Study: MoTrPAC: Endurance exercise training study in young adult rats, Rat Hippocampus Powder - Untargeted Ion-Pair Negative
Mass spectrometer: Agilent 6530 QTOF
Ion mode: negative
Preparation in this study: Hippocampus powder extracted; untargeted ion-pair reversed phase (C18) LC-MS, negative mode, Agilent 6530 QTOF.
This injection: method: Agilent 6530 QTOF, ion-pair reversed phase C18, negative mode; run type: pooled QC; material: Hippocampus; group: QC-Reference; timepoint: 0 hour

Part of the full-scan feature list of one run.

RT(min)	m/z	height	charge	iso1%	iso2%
5.70	557.009	1.3e3	-	-	-
5.70	597.033	1.2e3	-	-	-
5.70	555.988	9.1e2	-	-	-
5.70	603.048	8.5e2	-	-	-
5.70	557.988	8.3e2	-	-	-
5.70	141.017	7.4e2	-	-	-
5.72	382.031	1.6e3	-	-	-
5.72	481.957	1.2e3	-	-	-
5.72	636.983	8.5e2	-	-	-
5.74	615.003	8.5e2	-	-	-
5.74	722.898	6.2e2	-	-	-
5.77	1122.960	6.5e2	-	-	-
5.79	1052.951	7.6e2	-	-	-
5.80	291.988	7.5e2	-	-	-
5.85	1040.036	6.9e2	-	-	-
5.87	310.202	1.4e3	-	-	-
5.87	966.000	1.2e3	-	-	-
5.87	234.976	1.1e3	-	-	-
5.87	132.923	8.9e2	-	-	-
5.87	115.920	8.4e2	-	-	-
5.87	308.098	6.7e2	-	-	-
5.89	191.020	1.7e3	-	-	-
5.89	245.043	1.3e3	-	-	-
5.89	201.957	8.6e2	-	-	-
5.89	209.031	8.1e2	-	-	-
5.90	59.015	1.1e3	-	-	-
5.94	1023.979	2.2e3	-	-	-
5.94	298.025	1.5e3	-	-	-
5.95	730.181	2.4e3	-	-	-
5.95	582.069	2.3e3	-	-	-
5.95	179.997	2.0e3	-	-	-
5.95	196.895	1.5e3	-	-	-
5.95	78.960	1.4e3	-	-	-
5.97	96.970	2.2e3	-	-	-
5.97	702.025	1.3e3	-	-	-
5.97	176.936	1.2e3	-	-	-
5.97	242.033	9.3e2	-	-	-
5.97	624.801	9.2e2	-	-	-
5.97	526.824	9.0e2	-	-	-
5.97	434.864	7.3e2	-	-	-
